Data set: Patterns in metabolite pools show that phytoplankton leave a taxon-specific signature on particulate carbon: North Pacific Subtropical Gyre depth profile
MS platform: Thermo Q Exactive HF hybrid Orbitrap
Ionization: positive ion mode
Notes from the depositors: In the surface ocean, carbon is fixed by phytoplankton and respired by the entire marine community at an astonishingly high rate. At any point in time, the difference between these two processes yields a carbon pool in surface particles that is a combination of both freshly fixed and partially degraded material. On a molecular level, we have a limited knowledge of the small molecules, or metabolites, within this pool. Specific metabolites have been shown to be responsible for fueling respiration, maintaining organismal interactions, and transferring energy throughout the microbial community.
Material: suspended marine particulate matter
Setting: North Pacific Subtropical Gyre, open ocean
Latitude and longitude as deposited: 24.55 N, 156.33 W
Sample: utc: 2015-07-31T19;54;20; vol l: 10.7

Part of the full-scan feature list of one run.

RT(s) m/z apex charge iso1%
308 136.062 1.5e6 1 4
308 111.045 9.5e5 - -
315 127.039 1.5e6 1 5
315 136.062 1.1e6 1 5
318 127.039 1.0e6 1 5
323 127.039 1.6e6 1 6
333 127.039 1.2e6 1 6
340 127.039 9.6e5 - -
342 127.039 5.0e6 - -
342 136.062 1.9e6 1 4
342 111.044 1.8e6 - -
342 109.029 1.1e6 - -
350 127.039 6.5e5 1 6
356 191.070 1.2e6 1 12
375 136.062 6.8e5 - -
391 586.308 1.1e6 1 27
392 127.039 3.1e6 - -
392 136.062 1.6e6 1 5
392 111.044 1.1e6 - -
401 127.039 9.8e5 - -
404 127.039 1.1e6 - -
410 127.039 9.1e5 - -
410 136.062 8.3e5 - -
411 123.041 1.1e7 1 13
411 151.035 5.8e6 1 4
411 164.067 4.1e6 1 5
411 94.046 2.6e6 - -
411 111.021 1.6e6 - -
411 156.991 1.1e6 - -
411 139.988 1.1e6 - -
411 182.033 9.7e5 - -
411 171.993 9.4e5 1 1
411 152.036 7.1e5 - -
425 456.275 9.2e5 1 28
425 127.039 1.8e6 1 6
425 136.062 1.8e6 1 5
449 127.039 1.5e6 - -
449 136.062 9.0e5 1 4
455 568.297 8.9e5 1 28
459 136.062 1.4e6 1 5
459 111.040 9.7e5 - -
464 188.062 2.1e6 2 17
464 196.048 6.6e5 2 15
471 127.039 1.3e6 - -
476 226.180 8.5e5 1 13
476 244.191 6.5e5 1 12
476 317.211 8.3e5 1 23
481 127.039 7.6e5 - -
496 182.136 1.2e6 1 9
496 136.062 1.1e6 1 4
496 127.039 1.0e6 - -
513 235.133 1.8e6 1 15
513 217.122 7.2e5 1 14
514 127.039 8.0e6 - -
514 111.044 1.5e6 - -
516 343.227 1.1e6 1 21
522 127.039 1.8e6 - -
522 111.044 7.8e5 - -
529 127.039 1.2e6 - -
529 136.062 9.3e5 1 5
531 299.201 8.1e5 1 21
535 136.062 9.3e5 1 5
535 307.227 7.1e5 1 18
537 314.185 1.1e6 1 22
542 274.274 9.5e5 1 17
551 331.191 1.1e6 1 21
557 333.206 8.6e5 1 20
560 321.243 9.7e5 1 21
561 419.243 6.8e5 1 27
562 299.201 8.1e5 1 21
565 333.206 1.6e6 1 20
565 315.196 6.9e5 1 18
569 321.243 9.3e5 1 19
571 317.211 1.4e6 1 21
572 299.201 1.4e6 1 21
577 127.039 9.4e5 - -
579 127.039 6.6e5 - -
580 293.211 1.1e6 1 19
583 136.062 8.0e5 1 5
587 293.211 9.1e5 1 18
587 275.164 6.9e5 1 18
590 275.201 6.6e5 1 17
596 110.020 1.5e7 - -
596 111.021 3.4e6 - -
596 182.985 1.9e6 1 4
596 94.046 1.7e6 1 5
596 131.534 1.6e6 - -
596 112.018 1.4e6 - -
596 109.522 1.3e6 - -
596 170.469 1.3e6 - -
596 110.522 1.2e6 - -
596 109.023 8.7e5 - -
597 196.017 9.8e5 1 5
597 180.045 6.4e5 1 6
598 102.034 8.7e6 - -
598 154.990 5.8e6 1 4
598 139.018 4.5e6 1 4
598 122.547 3.8e6 - -
598 167.013 3.3e6 1 5
598 123.041 2.5e6 1 3
598 164.067 1.9e6 1 5
598 111.021 1.7e6 - -
598 94.046 1.7e6 1 5
598 199.988 1.5e6 1 4
598 151.035 1.4e6 1 3
598 169.977 1.0e6 1 4
598 171.993 9.0e5 1 2
598 102.536 7.6e5 - -
598 131.534 7.4e5 - -
598 112.018 7.1e5 - -
598 111.040 1.4e6 - -
600 118.065 4.5e6 1 9
600 171.149 8.6e5 1 10
605 269.211 1.7e7 1 18
605 155.107 5.6e6 1 10
605 223.206 4.3e6 1 16
605 251.201 3.7e6 1 16
605 291.193 2.2e6 1 17
605 275.219 1.5e6 1 16
605 195.109 7.6e5 2 21
605 215.623 7.0e5 2 20
611 325.237 9.9e6 1 22
611 307.227 4.8e6 1 20
611 347.219 2.2e6 1 20
611 370.295 1.9e6 1 22
611 289.216 1.0e6 1 20
611 331.246 6.9e5 1 19
618 307.227 1.4e6 1 19
622 301.216 1.1e6 1 22
626 242.284 1.7e6 1 17
629 321.243 4.2e6 1 21
629 235.169 7.5e5 1 14
631 317.211 1.1e6 1 22
635 127.039 9.5e5 - -
636 321.243 3.4e6 1 22
656 313.144 1.1e6 1 19
656 149.024 8.2e5 1 8
660 127.039 1.2e6 - -
668 242.284 1.1e7 1 18
688 127.039 2.0e6 - -
688 111.044 1.1e6 - -
688 136.062 9.1e5 1 5
702 270.279 3.2e6 1 19
785 338.342 1.1e6 1 24
813 171.149 8.2e5 1 8
851 436.416 1.1e6 1 16
851 435.411 2.2e6 - -
866 537.536 7.6e5 1 38
888 565.567 6.8e5 1 38
